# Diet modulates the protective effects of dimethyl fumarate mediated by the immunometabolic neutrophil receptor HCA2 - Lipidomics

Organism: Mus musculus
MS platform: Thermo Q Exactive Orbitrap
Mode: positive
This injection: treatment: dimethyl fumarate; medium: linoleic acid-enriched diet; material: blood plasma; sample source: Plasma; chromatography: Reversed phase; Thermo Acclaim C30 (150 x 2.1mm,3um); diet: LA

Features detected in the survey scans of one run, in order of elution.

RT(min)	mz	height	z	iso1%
20.76	875.717	7.9e6	-	-
20.76	521.456	7.6e6	1	35
20.76	882.753	6.4e6	-	-
20.76	1718.520	5.5e6	1	79
20.76	1607.414	5.3e6	-	-
20.76	916.808	4.6e6	-	-
20.76	496.443	4.5e6	-	-
20.76	651.533	4.0e6	1	62
20.76	606.551	3.9e6	-	-
20.76	875.674	2.9e6	-	-
20.76	1767.531	1.9e6	-	-
20.76	918.812	1.2e6	-	-
20.81	938.816	1.0e7	1	63
20.81	1813.522	6.4e6	-	-
20.81	895.716	4.5e6	1	53
20.81	947.726	4.2e6	1	73
20.81	1833.578	2.1e6	1	173
20.81	917.757	1.9e6	-	-
20.81	886.857	1.3e6	-	-
20.85	693.558	1.1e7	-	-
20.85	1002.848	9.1e6	-	-
20.85	1551.314	5.2e6	1	76
20.85	1004.850	2.3e6	-	-
20.90	589.518	1.1e7	-	-
20.90	1835.596	7.9e6	1	111
20.90	1840.549	7.1e6	1	116
20.90	841.726	6.6e6	-	-
20.90	1745.545	4.8e6	-	-
20.90	973.740	3.1e6	-	-
20.90	911.797	2.4e6	-	-
20.90	965.830	1.9e6	-	-
20.94	883.775	1.1e7	1	67
20.94	1771.562	3.8e6	-	-
20.94	537.487	3.5e6	-	-
20.94	901.897	3.3e6	-	-
20.94	922.735	2.0e6	-	-
20.99	1605.355	7.9e6	-	-
20.99	1065.931	4.7e6	1	89
20.99	820.737	1.3e6	-	-
21.03	1578.339	1.2e7	1	116
21.03	1160.032	1.1e7	1	80
21.03	885.789	9.8e6	-	-
21.03	940.830	7.1e6	1	72
21.03	1786.583	6.6e6	-	-
21.03	1599.398	4.1e6	-	-
21.08	1792.550	7.7e6	1	135
21.08	1547.370	5.6e6	-	-
21.08	937.872	5.0e6	-	-
21.08	943.845	3.6e6	-	-
21.08	944.843	3.6e6	-	-
21.08	1795.559	2.9e6	-	-
21.08	339.288	1.0e6	-	-
21.12	1717.518	9.2e6	1	34
21.12	897.730	4.7e6	-	-
21.12	367.335	1.9e6	-	-
21.16	829.726	1.0e7	1	57
21.16	1554.339	9.8e6	-	-
21.16	1079.946	9.6e6	1	48
21.16	959.801	5.6e6	1	74
21.16	655.565	5.1e6	-	-
21.21	1549.384	8.9e6	1	134
21.21	980.858	6.7e6	1	74
21.21	591.535	5.2e6	1	37
21.21	2011.773	4.2e6	-	-
21.21	617.548	2.9e6	-	-
21.21	1054.935	1.8e6	-	-
21.25	698.582	6.3e6	-	-
21.25	340.796	5.9e6	-	-
21.25	1044.941	4.9e6	-	-
21.25	895.770	4.7e6	1	72
21.25	1363.427	4.0e6	-	-
21.25	261.257	2.4e6	-	-
21.25	274.260	2.1e6	-	-
21.25	676.602	1.8e6	-	-
21.25	869.758	1.8e6	-	-
21.30	2040.730	8.6e6	1	150
21.30	838.786	7.5e6	1	65
21.30	808.774	6.3e6	-	-
21.30	942.849	4.3e6	-	-
21.30	2715.328	2.8e6	-	-
21.30	652.601	1.5e6	-	-
21.34	537.524	5.5e6	-	-
21.38	704.633	1.1e7	-	-
21.38	1551.398	9.6e6	-	-
21.38	383.366	9.2e6	-	-
21.38	1393.235	8.9e6	-	-
21.38	699.607	7.9e6	-	-
21.38	1354.217	7.4e6	-	-
21.38	918.846	6.6e6	1	70
21.38	912.798	4.8e6	-	-
21.38	945.863	3.4e6	-	-
21.43	857.756	9.7e6	-	-
21.43	982.878	8.4e6	1	57
21.43	305.247	7.1e6	-	-
21.43	1327.199	7.0e6	1	97
21.43	1287.170	4.1e6	1	106
21.43	647.571	3.5e6	-	-
21.48	1943.722	1.2e7	1	70
21.48	1916.704	5.5e6	1	160
21.48	737.694	3.2e6	-	-
21.48	369.275	1.4e6	-	-
21.48	275.273	8.6e5	-	-
21.52	1220.125	9.0e6	-	-
21.52	372.360	8.5e6	-	-
21.52	2587.355	7.8e6	-	-
21.52	257.226	7.6e6	1	25
21.52	273.257	6.9e6	-	-
21.52	259.241	6.7e6	1	27
21.52	1195.118	6.4e6	-	-
21.52	369.382	5.9e6	1	26
21.52	2535.330	5.9e6	1	120
21.52	1968.736	5.7e6	1	176
21.52	2613.376	5.6e6	-	-
21.52	1222.137	5.1e6	-	-
21.52	2615.380	4.2e6	-	-
21.52	1865.671	3.6e6	1	61
21.52	2560.341	3.5e6	1	216
21.52	674.582	3.4e6	-	-
21.52	285.257	3.4e6	-	-
21.52	1243.116	2.9e6	-	-
21.52	288.276	2.9e6	-	-
21.52	2534.321	2.2e6	-	-
21.52	386.377	1.8e6	-	-
21.52	2618.332	1.6e6	-	-
21.57	313.288	8.1e6	1	23
21.57	719.651	6.3e6	-	-
21.57	327.304	2.6e6	-	-
21.57	301.288	1.9e6	-	-
21.57	271.241	1.7e6	-	-
21.57	255.210	9.8e5	-	-
21.57	369.541	9.6e5	-	-
21.61	836.806	6.0e6	1	72
21.61	1994.746	5.6e6	1	145
21.61	2043.839	4.9e6	1	41
21.61	866.817	3.9e6	1	44
21.61	591.571	3.4e6	-	-
21.61	841.762	2.1e6	-	-
21.61	863.825	1.7e6	-	-
21.66	1355.233	9.3e6	1	114
21.66	810.790	7.6e6	-	-
21.66	537.524	6.0e6	-	-
21.66	1927.779	5.7e6	1	42
21.66	2020.768	5.5e6	1	153
21.66	1953.794	5.1e6	1	63
21.66	938.820	4.3e6	-	-
21.66	1925.772	4.2e6	-	-
21.66	1901.764	3.4e6	1	55
21.66	944.862	3.1e6	-	-
21.66	815.744	2.9e6	-	-
21.66	1006.939	2.5e6	-	-
21.66	566.558	2.3e6	-	-
21.66	963.834	1.8e6	-	-
21.66	862.820	1.5e6	-	-
21.66	1873.742	1.0e6	-	-
21.70	654.618	1.1e7	1	38
21.70	1309.162	8.7e6	1	72
21.70	1252.176	7.9e6	-	-
21.70	1297.159	4.3e6	-	-
21.70	607.565	3.0e6	-	-
21.70	2024.784	2.3e6	-	-
21.70	384.370	2.3e6	-	-
21.70	633.582	2.3e6	-	-
21.70	1254.186	2.2e6	-	-
21.70	984.895	1.8e6	-	-
21.70	1286.174	1.5e6	-	-
21.70	1082.966	1.2e6	-	-
21.70	663.456	9.6e5	-	-
21.70	882.763	7.3e5	-	-
21.75	1279.202	1.1e7	1	64
21.75	397.382	9.0e6	-	-
21.75	946.877	2.9e6	1	63
21.75	307.262	1.0e6	-	-
21.79	720.664	3.4e6	1	54
21.79	1359.258	3.2e6	-	-
21.79	920.858	2.8e6	1	73
21.79	972.895	2.1e6	-	-
21.84	674.671	5.9e6	-	-
21.84	1968.816	4.3e6	-	-
21.84	592.574	1.8e6	-	-
21.89	287.273	7.9e6	-	-
21.89	864.837	7.1e6	1	46
21.89	651.607	7.0e6	1	52
21.89	737.695	7.0e6	1	55
21.89	257.226	4.9e6	-	-
21.89	259.242	4.8e6	-	-
21.89	273.257	4.1e6	-	-
21.89	313.288	3.5e6	-	-
21.89	1025.988	2.2e6	-	-
21.89	894.847	1.7e6	1	68
21.89	285.257	1.7e6	-	-
21.93	993.935	9.4e6	1	78
21.93	1955.806	7.0e6	1	154
21.93	838.821	5.0e6	-	-
21.93	565.555	4.7e6	-	-
21.93	2568.398	4.7e6	1	167
21.93	1942.801	3.7e6	-	-
21.93	323.300	2.1e6	-	-
21.93	2607.426	1.8e6	-	-
21.98	1334.248	8.5e6	1	50
21.98	647.573	6.7e6	1	58
21.98	2543.385	4.8e6	1	93
21.98	1929.790	4.6e6	1	132
21.98	960.895	3.8e6	1	66
21.98	1916.789	2.7e6	-	-
21.98	848.770	2.6e6	1	67
21.98	1266.198	2.5e6	-	-
21.98	843.777	1.8e6	-	-
21.98	875.789	1.8e6	-	-
21.98	1890.772	1.5e6	-	-
21.98	822.753	1.2e6	-	-
21.98	829.799	1.1e6	-	-
21.98	1033.969	9.1e5	-	-
21.98	794.722	8.0e5	-	-
21.98	968.844	7.2e5	-	-
21.98	664.458	5.6e5	-	-
22.03	934.879	8.4e6	1	69
22.03	908.863	7.3e6	1	64
22.03	1905.802	5.6e6	1	117
22.03	1936.764	3.8e6	1	126
22.03	656.634	1.9e6	1	42
22.03	1264.194	1.8e6	-	-
22.03	683.652	1.3e6	-	-
22.03	986.910	1.3e6	-	-
22.03	1338.204	1.2e6	1	105
22.03	939.833	1.1e6	1	71
22.03	913.820	6.6e5	-	-
22.03	1263.177	6.5e5	-	-
22.03	1081.960	5.7e5	-	-
22.07	1195.126	5.8e6	1	84
22.07	1312.190	3.6e6	1	98
22.07	1286.177	3.4e6	1	93
22.07	1953.789	3.0e6	1	63
22.07	1910.755	2.4e6	1	146
22.07	1290.205	1.9e6	-	-
22.07	1962.770	1.8e6	1	126
22.07	1928.785	1.5e6	-	-
22.07	974.912	1.4e6	1	58
22.07	834.828	1.3e6	-	-
22.07	944.901	1.2e6	-	-
22.07	839.784	5.5e5	-	-
22.13	619.603	5.9e6	1	47
22.13	918.886	3.9e6	1	63
22.13	948.896	2.4e6	1	67
22.13	922.880	2.1e6	1	62
22.13	923.841	1.9e6	1	62
22.13	1322.176	1.4e6	1	98
22.13	1296.162	1.2e6	1	96
22.13	808.812	9.1e5	-	-
22.18	593.588	8.6e6	1	42
22.18	892.871	6.8e6	1	64
22.18	1310.173	8.7e5	1	86
22.18	1308.161	5.7e5	1	90
22.18	944.846	5.2e5	-	-
22.18	1991.812	4.4e5	-	-
22.18	578.523	4.4e5	-	-
22.18	1321.171	4.0e5	-	-
22.18	970.861	4.0e5	1	77
22.18	1347.180	3.7e5	-	-
22.18	1335.178	2.5e5	-	-
22.22	866.855	5.0e6	1	62
22.22	871.811	4.1e6	1	62
22.22	701.622	2.9e6	1	53
22.22	1352.221	2.7e6	1	95
22.22	696.666	2.7e6	1	48
22.22	988.928	2.2e6	1	72
22.22	621.619	1.9e6	-	-
22.22	1340.220	1.1e6	-	-
22.22	1351.208	1.0e6	-	-
22.22	1377.306	7.3e5	-	-
22.22	2004.824	7.2e5	1	115
22.22	993.884	6.0e5	-	-
22.22	1360.269	5.2e5	1	85
22.22	1337.195	4.6e5	-	-
22.22	1368.253	4.1e5	1	131
22.22	2002.800	3.5e5	-	-
22.22	1366.235	2.9e5	1	95
22.27	1349.280	7.0e6	1	92
22.27	962.912	5.3e6	1	67
22.27	1354.236	4.3e6	1	98
22.27	1979.817	2.9e6	-	-
22.27	2006.845	1.9e6	1	133
22.27	967.868	1.2e6	-	-
22.27	941.853	6.8e5	1	70
22.27	1014.943	4.9e5	1	75
22.27	1261.170	4.8e5	1	78
22.27	1047.985	4.7e5	1	96
22.32	670.650	1.2e7	1	52
22.32	1306.243	1.1e7	1	100
22.32	675.606	4.6e6	1	47
22.32	1973.869	3.0e6	1	110
22.32	936.896	2.9e6	1	68
22.32	1948.860	2.0e6	-	-
22.32	1021.968	2.0e6	1	81
22.32	2001.902	1.6e6	-	-
22.32	1337.276	1.0e6	-	-
22.32	1998.870	5.2e5	1	85
22.32	607.603	3.1e5	-	-
22.32	788.619	2.3e5	-	-
22.32	465.451	2.3e5	-	-
22.32	717.637	2.1e5	-	-
22.32	975.820	1.9e5	-	-
22.32	628.376	1.8e5	-	-
22.32	949.802	1.8e5	-	-
22.36	1268.146	1.0e6	1	97
22.36	1348.190	8.0e5	1	93
22.36	1002.945	6.4e5	1	80
22.36	862.861	5.6e5	1	60
22.36	1992.825	4.7e5	1	122
22.36	888.876	4.6e5	1	55
22.36	946.864	2.4e5	-	-
22.36	2000.789	1.9e5	-	-
22.36	901.808	1.9e5	-	-
22.36	820.743	1.9e5	-	-
22.36	894.839	1.8e5	-	-
22.41	1212.997	1.6e6	1	91
22.41	647.636	1.5e6	1	41
22.41	946.919	1.4e6	1	72
22.41	976.929	1.3e6	1	70
22.41	950.914	1.2e6	1	56
22.41	951.875	7.7e5	1	67
22.41	981.887	3.1e5	1	76
22.41	836.846	2.5e5	1	66
22.41	955.869	2.5e5	1	62
22.41	867.817	2.2e5	-	-
22.41	921.856	1.9e5	-	-
22.45	920.906	2.4e6	1	64
22.45	925.861	1.9e6	1	65
22.45	675.666	1.8e5	-	-
22.49	621.622	2.0e6	1	48
22.49	899.847	1.7e6	1	62
22.49	894.892	1.6e6	1	64
22.52	1016.965	1.3e6	1	66
22.52	649.654	4.0e5	-	-
22.52	1021.921	3.9e5	1	75
22.52	972.883	2.1e5	1	67
22.54	990.950	2.1e6	1	68
22.54	995.906	7.4e5	1	67
22.54	1042.981	2.9e5	1	71
22.57	965.937	5.3e5	1	34
22.57	969.891	2.7e5	1	62
22.57	925.807	2.1e5	-	-
22.65	1331.261	3.2e6	1	100
22.65	1336.213	7.6e5	1	103
22.65	1030.982	2.9e5	1	81
22.67	1004.966	4.1e5	1	72
22.70	974.955	2.8e5	1	74
22.72	316.189	4.2e5	-	-
22.72	979.910	2.2e5	1	70
22.74	675.669	2.1e5	1	48
22.77	948.940	5.9e5	1	64
22.77	953.895	5.4e5	1	74
22.79	1044.998	9.4e5	1	75
22.79	927.879	5.1e5	1	58
22.79	649.655	4.3e5	1	47
22.79	922.923	4.0e5	1	66
22.79	1049.953	3.7e5	1	72
22.79	1071.013	3.1e5	1	75
22.82	1023.937	3.7e5	1	71
22.85	1018.982	9.2e5	1	70
22.88	992.965	3.0e5	1	68
22.88	927.821	2.7e5	1	74
22.93	1399.323	4.3e5	1	114
22.93	1059.013	2.1e5	1	76
23.08	1099.045	5.3e5	1	79
23.08	1077.985	3.3e5	1	77
23.08	1104.000	2.5e5	1	74
23.10	1073.029	7.3e5	1	82
23.15	1047.012	4.1e5	1	73
23.21	1020.996	3.1e5	1	75
23.38	1127.074	6.1e5	1	80
23.38	1132.029	2.7e5	1	90
23.42	1101.059	5.5e5	1	79
23.42	1106.014	2.8e5	1	81
23.75	1155.105	2.2e5	1	81
23.77	1129.089	2.2e5	1	84
24.87	1433.358	2.5e5	1	114
25.35	1461.391	2.0e5	1	124
25.38	1501.422	6.3e5	1	116
25.38	1506.376	3.4e5	1	117
25.91	1529.453	4.3e5	1	128
25.91	1534.407	2.5e5	1	124
25.93	1569.484	2.8e5	1	133
26.23	876.802	2.3e6	1	60
26.23	369.351	2.2e6	1	30
26.23	695.574	2.0e6	1	52
26.23	690.619	1.0e6	1	53
26.23	671.574	9.6e5	1	48
26.23	902.818	9.4e5	1	59
26.23	874.787	8.4e5	1	61
26.23	848.771	8.0e5	1	59
26.23	666.619	6.2e5	1	51
26.23	881.758	6.1e5	1	61
26.23	577.519	4.9e5	-	-
26.23	850.785	4.7e5	1	56
26.23	900.804	4.2e5	1	57
26.23	822.755	3.6e5	1	57
26.23	603.534	3.3e5	-	-
26.23	829.799	3.0e5	1	61
26.23	794.724	3.0e5	-	-
26.23	879.742	2.5e5	1	62
